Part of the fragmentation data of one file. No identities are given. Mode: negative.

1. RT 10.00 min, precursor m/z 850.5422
305.2490 / 100, 464.3125 / 12, 752.5618 / 24

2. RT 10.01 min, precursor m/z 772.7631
72.9874 / 6, 78.9584 / 7, 90.1266 / 7, 140.0117 / 12, 148.1027 / 8, 152.9961 / 12, 255.2326 / 8, 281.2460 / 8, 282.2509 / 10, 283.2640 / 34, 284.2672 / 31, 285.2693 / 12, 307.2642 / 86, 308.2683 / 100, 309.2712 / 55, 332.1169 / 8, 442.8091 / 10, 478.8251 / 8

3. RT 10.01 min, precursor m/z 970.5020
78.9588 / 9, 96.9695 / 16, 198.9180 / 8, 305.2488 / 100, 446.3029 / 7, 464.3142 / 11, 752.5634 / 37, 872.5266 / 18

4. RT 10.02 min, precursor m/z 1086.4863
78.9584 / 17, 96.9697 / 40, 198.9181 / 48, 216.9287 / 100, 276.2788 / 9, 283.2579 / 10, 307.2651 / 89, 307.8956 / 10, 483.0181 / 11, 522.1730 / 11, 718.9454 / 11, 770.5789 / 22, 821.4774 / 12, 890.5317 / 59, 1073.2467 / 12

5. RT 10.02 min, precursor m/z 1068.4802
78.9587 / 18, 96.9697 / 24, 198.9182 / 25, 216.9280 / 40, 305.2489 / 100, 464.3157 / 11, 752.5602 / 56, 872.5281 / 62

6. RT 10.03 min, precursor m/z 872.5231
96.9696 / 8, 305.2491 / 100, 464.3158 / 12, 752.5610 / 20

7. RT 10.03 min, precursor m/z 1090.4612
78.9586 / 14, 96.9696 / 11, 124.9184 / 5, 198.9182 / 27, 216.9289 / 21, 248.9391 / 6, 286.7570 / 6, 300.8668 / 26, 305.2493 / 100, 443.0116 / 6, 464.3125 / 13, 752.5658 / 62, 872.4955 / 7, 974.4754 / 11

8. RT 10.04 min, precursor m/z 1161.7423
82.9314 / 7, 91.1008 / 7, 112.9283 / 7, 113.0364 / 7, 126.8793 / 8, 152.9960 / 100, 253.2177 / 28, 279.2320 / 17, 281.2495 / 15, 436.0001 / 8, 499.4934 / 8, 1118.2622 / 9, 1146.6119 / 10, 1161.7361 / 33

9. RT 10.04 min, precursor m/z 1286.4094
185.0143 / 12, 198.9187 / 22, 201.0998 / 10, 202.2357 / 11, 216.9286 / 25, 250.0426 / 10, 300.8673 / 65, 305.2492 / 100, 318.8765 / 97, 332.3009 / 12, 336.8872 / 98, 540.5067 / 14, 752.5644 / 74, 974.4655 / 57, 992.4889 / 56, 1232.8562 / 13

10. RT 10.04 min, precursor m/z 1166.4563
88.8994 / 8, 89.0311 / 8, 96.9696 / 16, 198.9186 / 38, 214.8783 / 9, 216.9288 / 100, 305.2477 / 89, 314.9069 / 32, 315.9421 / 9, 361.7894 / 8, 700.7353 / 9, 752.5673 / 45, 872.5231 / 95

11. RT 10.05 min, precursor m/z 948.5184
82.9704 / 4, 96.9697 / 9, 176.9357 / 7, 305.2494 / 100, 329.2627 / 5, 464.3120 / 6, 752.5570 / 41, 758.3102 / 5

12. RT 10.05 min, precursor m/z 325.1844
165.1237 / 1, 183.0121 / 3, 195.1415 / 1, 293.1926 / 1, 325.1845 / 100

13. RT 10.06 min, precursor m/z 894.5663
75.0951 / 5, 96.9697 / 6, 101.1250 / 5, 119.0382 / 5, 152.9958 / 7, 279.2322 / 11, 281.2487 / 25, 291.8324 / 7, 307.2645 / 100, 309.2805 / 32, 335.2982 / 10, 337.3103 / 7, 692.6227 / 6, 796.5869 / 36

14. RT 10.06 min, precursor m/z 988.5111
96.9691 / 20, 155.9262 / 10, 198.9195 / 10, 205.9975 / 11, 307.2651 / 100, 770.5710 / 37, 896.3831 / 12

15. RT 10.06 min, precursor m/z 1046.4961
96.9695 / 20, 120.0939 / 11, 176.9366 / 23, 194.9473 / 60, 257.2350 / 12, 305.2486 / 100, 483.0469 / 11, 648.9615 / 11, 705.8408 / 12, 752.5673 / 82, 948.2543 / 15

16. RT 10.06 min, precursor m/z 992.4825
78.9587 / 7, 96.9694 / 12, 305.2490 / 100, 464.3139 / 10, 472.9769 / 7, 633.7415 / 7, 752.5644 / 41, 872.5250 / 7, 891.4635 / 8

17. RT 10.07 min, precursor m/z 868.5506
78.9588 / 8, 96.9697 / 19, 281.2488 / 8, 283.2646 / 35, 307.2645 / 100, 309.2802 / 6, 770.5737 / 36, 781.5757 / 7

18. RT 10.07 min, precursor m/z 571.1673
473.1903 / 100

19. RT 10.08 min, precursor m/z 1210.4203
96.9698 / 55, 216.9283 / 100, 305.2490 / 76, 402.8124 / 57, 444.3919 / 52, 590.9093 / 49, 605.5292 / 52, 872.5317 / 65, 1076.4017 / 72

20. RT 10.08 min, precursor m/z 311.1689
91.3158 / 2, 183.0122 / 3, 280.7498 / 1, 311.1691 / 100

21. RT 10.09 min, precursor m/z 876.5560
63.9535 / 8, 109.0102 / 9, 126.0211 / 8, 252.2259 / 12, 305.2493 / 100, 331.2637 / 77, 402.8199 / 11, 668.2845 / 10, 778.5754 / 52

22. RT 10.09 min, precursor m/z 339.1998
117.8896 / 2, 200.9224 / 2, 203.8608 / 2, 236.9701 / 2, 258.1194 / 2, 339.2002 / 100

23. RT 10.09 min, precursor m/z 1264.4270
154.1373 / 12, 194.1504 / 12, 198.9189 / 12, 216.9283 / 69, 258.0452 / 12, 305.2483 / 54, 314.9060 / 51, 397.2527 / 12, 459.3656 / 15, 603.9500 / 15, 752.5674 / 44, 872.5258 / 100, 882.1642 / 13

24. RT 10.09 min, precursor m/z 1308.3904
91.8738 / 53, 194.8731 / 54, 198.9191 / 60, 269.7175 / 52, 305.2498 / 100, 312.2926 / 60, 318.8770 / 74, 420.8264 / 100, 569.2820 / 57, 619.9579 / 54, 649.4783 / 56, 752.5695 / 93, 1076.4333 / 85

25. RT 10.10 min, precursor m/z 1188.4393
96.9696 / 32, 121.8592 / 7, 152.9958 / 88, 216.9287 / 44, 279.2349 / 9, 281.2484 / 15, 300.8663 / 35, 305.2493 / 100, 318.8771 / 54, 336.8875 / 15, 433.2378 / 17, 553.1437 / 9, 752.5623 / 46, 872.7221 / 10, 974.4646 / 48, 992.4724 / 11

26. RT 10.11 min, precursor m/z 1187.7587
152.9962 / 100, 216.9296 / 13, 279.2337 / 16, 281.2503 / 17, 407.2203 / 15, 433.2387 / 16, 645.8109 / 16, 693.3517 / 13, 752.5640 / 19, 871.8895 / 13, 928.2643 / 13, 1187.7562 / 19

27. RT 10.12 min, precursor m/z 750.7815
62.9925 / 10, 72.0074 / 9, 75.0031 / 9, 89.9836 / 8, 96.8848 / 8, 96.9699 / 33, 120.0613 / 8, 125.1649 / 8, 176.9361 / 15, 194.9465 / 17, 216.9288 / 19, 264.8560 / 12, 264.8846 / 10, 267.0210 / 10, 309.9422 / 9, 318.8765 / 10, 402.8173 / 15, 420.8261 / 48, 438.8351 / 47, 456.8463 / 100

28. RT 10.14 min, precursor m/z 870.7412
69.9884 / 7, 78.9588 / 40, 79.9503 / 6, 96.9696 / 100, 307.2663 / 10, 460.8250 / 8, 576.8084 / 12, 607.5334 / 8, 705.7808 / 9, 738.6453 / 8, 812.7521 / 11

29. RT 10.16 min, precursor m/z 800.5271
255.2334 / 100, 702.5489 / 22

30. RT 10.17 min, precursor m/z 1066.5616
78.9586 / 32, 85.9511 / 7, 96.9696 / 100, 112.1451 / 8, 176.9366 / 16, 194.9469 / 14, 219.2576 / 7, 445.0094 / 8, 529.9209 / 8, 541.7242 / 7, 738.8229 / 8, 907.6738 / 9

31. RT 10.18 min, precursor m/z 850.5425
305.2491 / 100, 306.2510 / 4, 464.3134 / 4, 752.5626 / 27

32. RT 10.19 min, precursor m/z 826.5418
96.9696 / 4, 255.2348 / 5, 281.2490 / 100, 309.2805 / 65, 728.5618 / 37

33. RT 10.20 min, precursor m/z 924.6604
78.9588 / 32, 96.9696 / 100

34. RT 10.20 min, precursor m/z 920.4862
78.9586 / 9, 96.9696 / 26, 216.9285 / 6, 255.2329 / 100, 491.4651 / 5, 702.5461 / 29, 789.1515 / 5, 817.6684 / 5, 822.4955 / 6, 846.0322 / 5

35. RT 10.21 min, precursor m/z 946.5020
78.9589 / 9, 96.0046 / 6, 96.9696 / 29, 198.9183 / 7, 216.9286 / 13, 271.2044 / 6, 281.2484 / 100, 309.2798 / 26, 358.0206 / 6, 456.8489 / 7, 459.2319 / 7, 552.0444 / 6, 728.5616 / 39, 848.5233 / 10

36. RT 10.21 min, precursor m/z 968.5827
78.9587 / 34, 96.9698 / 100, 98.8595 / 7, 176.9356 / 11, 194.9480 / 11, 265.9663 / 8, 281.2491 / 44, 428.7289 / 8, 576.8073 / 15, 728.5636 / 10, 760.9794 / 8, 766.5125 / 7, 781.9062 / 9, 837.1016 / 8

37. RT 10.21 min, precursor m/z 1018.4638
78.9589 / 34, 96.8593 / 22, 96.9696 / 51, 168.0694 / 26, 172.2185 / 24, 216.9280 / 52, 255.2326 / 97, 585.7523 / 27, 760.4677 / 27, 822.5045 / 100, 857.6794 / 29

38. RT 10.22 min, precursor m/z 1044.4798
78.9588 / 34, 96.9697 / 59, 194.9468 / 11, 198.9183 / 44, 216.9288 / 73, 281.2484 / 100, 309.2793 / 8, 632.6354 / 7, 728.5642 / 33, 848.5252 / 71, 917.2230 / 7

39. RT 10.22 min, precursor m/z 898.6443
78.9587 / 29, 96.9697 / 100

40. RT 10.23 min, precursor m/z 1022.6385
73.0869 / 7, 78.9585 / 41, 96.9696 / 100, 153.9098 / 9, 176.9365 / 14, 194.9468 / 49, 281.2476 / 51, 403.0505 / 10, 728.5622 / 50, 818.9189 / 11

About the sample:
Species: Homo sapiens
Acquired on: Thermo Q Exactive Orbitrap
Study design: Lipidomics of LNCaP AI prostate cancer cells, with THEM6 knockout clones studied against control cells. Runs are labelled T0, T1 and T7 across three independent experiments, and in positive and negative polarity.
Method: negative polarity, reversed-phase C18
Material: LNCaP AI cells
Strain: LNCaP AI
Extract: butanol-methanol (1:1)
Sample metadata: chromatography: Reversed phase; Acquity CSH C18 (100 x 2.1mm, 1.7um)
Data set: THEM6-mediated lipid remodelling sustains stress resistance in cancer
